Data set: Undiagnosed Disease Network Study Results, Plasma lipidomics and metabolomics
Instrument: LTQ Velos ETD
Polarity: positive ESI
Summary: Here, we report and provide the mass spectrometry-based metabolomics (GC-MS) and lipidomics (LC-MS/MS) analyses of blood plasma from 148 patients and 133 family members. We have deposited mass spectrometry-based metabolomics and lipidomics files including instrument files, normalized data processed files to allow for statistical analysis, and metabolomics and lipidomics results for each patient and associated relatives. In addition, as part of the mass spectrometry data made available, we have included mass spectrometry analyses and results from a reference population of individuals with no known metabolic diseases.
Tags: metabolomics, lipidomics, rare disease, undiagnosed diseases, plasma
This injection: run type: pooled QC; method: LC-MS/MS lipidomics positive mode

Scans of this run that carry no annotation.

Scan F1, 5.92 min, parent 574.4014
M/Z,I(rel)
375.2109,2.8
419.3683,18.5
420.3423,34.9
431.2283,16.4
451.3639,54.7
452.3665,100.0
484.3602,4.9
487.2318,54.3
514.4870,2.8
516.3657,3.0
542.4227,8.4
555.4864,4.3
556.4536,15.3
557.3936,12.7

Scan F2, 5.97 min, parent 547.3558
M/Z,I(rel)
262.2566,10.1
285.3542,8.7
455.3191,8.3
462.2693,14.5
465.0416,16.7
487.4165,36.5
489.2867,8.8
490.3909,11.6
502.9926,11.0
511.2351,15.1
515.3841,15.8
529.2096,100.0
530.3585,85.8
538.3608,53.6

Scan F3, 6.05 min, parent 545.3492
M/Z,I(rel)
184.0597,6.7
185.0365,7.4
186.1627,9.8
373.0842,6.4
415.8049,13.9
426.6868,11.0
448.9370,4.7
473.3628,13.1
484.2047,14.3
485.4153,6.0
514.8967,18.7
519.0051,8.8
526.4497,19.3
527.4269,100.0

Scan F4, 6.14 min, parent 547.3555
M/Z,I(rel)
337.1912,5.4
355.4389,6.9
431.3602,5.4
459.4522,9.5
464.9668,5.6
480.8111,6.6
487.2652,100.0
488.3631,35.4
489.2723,7.6
504.4024,5.9
528.6551,31.5
529.5422,51.3
530.3123,27.7
538.6198,13.5

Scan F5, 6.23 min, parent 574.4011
M/Z,I(rel)
199.2070,4.2
203.0692,4.9
301.2857,4.7
327.9050,4.5
375.1724,100.0
377.2032,6.7
431.2349,60.0
453.3985,5.6
457.2331,7.3
468.6880,4.4
487.3001,16.9
516.3101,5.1
543.6377,5.1
565.5513,4.6

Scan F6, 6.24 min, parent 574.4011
M/Z,I(rel)
375.1812,6.7
431.1853,26.3
481.3285,6.0
487.2130,100.0
487.8354,2.5
490.3770,4.9
492.4337,2.5
514.1812,8.9
515.1362,3.1
516.3231,14.1
517.3503,3.0
542.3552,6.2
556.5622,12.2
557.4142,7.9

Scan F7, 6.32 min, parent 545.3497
M/Z,I(rel)
99.8533,2.4
104.1069,7.0
128.9536,3.1
184.0731,100.0
185.0770,18.3
203.9238,2.6
252.7836,2.7
298.3101,2.8
301.3557,2.9
304.7221,2.8
426.0377,2.4
475.9917,2.5
484.1914,4.7
545.3457,2.9

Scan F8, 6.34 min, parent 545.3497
M/Z,I(rel)
184.0587,73.1
185.0939,23.6
215.2165,5.8
387.3278,6.0
463.1711,4.9
484.2497,16.6
485.2151,11.1
486.2100,9.9
487.3099,15.5
509.5542,6.0
513.4168,7.1
526.7166,21.7
527.4179,100.0
528.4337,7.9

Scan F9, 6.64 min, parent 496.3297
M/Z,I(rel)
104.0501,5.2
184.0168,19.0
185.0369,7.7
186.0171,5.3
476.3052,4.1
477.3068,15.2
478.3083,100.0
479.3342,7.8

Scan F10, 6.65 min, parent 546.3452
M/Z,I(rel)
184.0662,50.8
185.0531,20.5
186.0443,12.2
335.2612,2.1
403.2021,2.8
405.3600,2.1
485.3006,2.5
486.3130,1.2
487.3455,1.3
526.3993,2.6
527.3823,14.4
528.3750,70.3
529.3745,100.0

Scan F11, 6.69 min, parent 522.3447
M/Z,I(rel)
104.1068,4.0
105.1101,1.2
124.9998,1.7
184.0734,100.0
185.0771,38.7
186.0778,28.0
458.4087,1.7
486.4075,1.4
504.3365,2.9

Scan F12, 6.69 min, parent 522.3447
M/Z,I(rel)
124.9520,1.3
184.0309,88.2
185.0190,38.9
186.0103,24.3
457.3982,1.4
458.4509,1.1
467.4171,1.6
485.3893,2.2
486.3427,2.2
502.3187,3.8
503.3626,29.6
504.3061,100.0
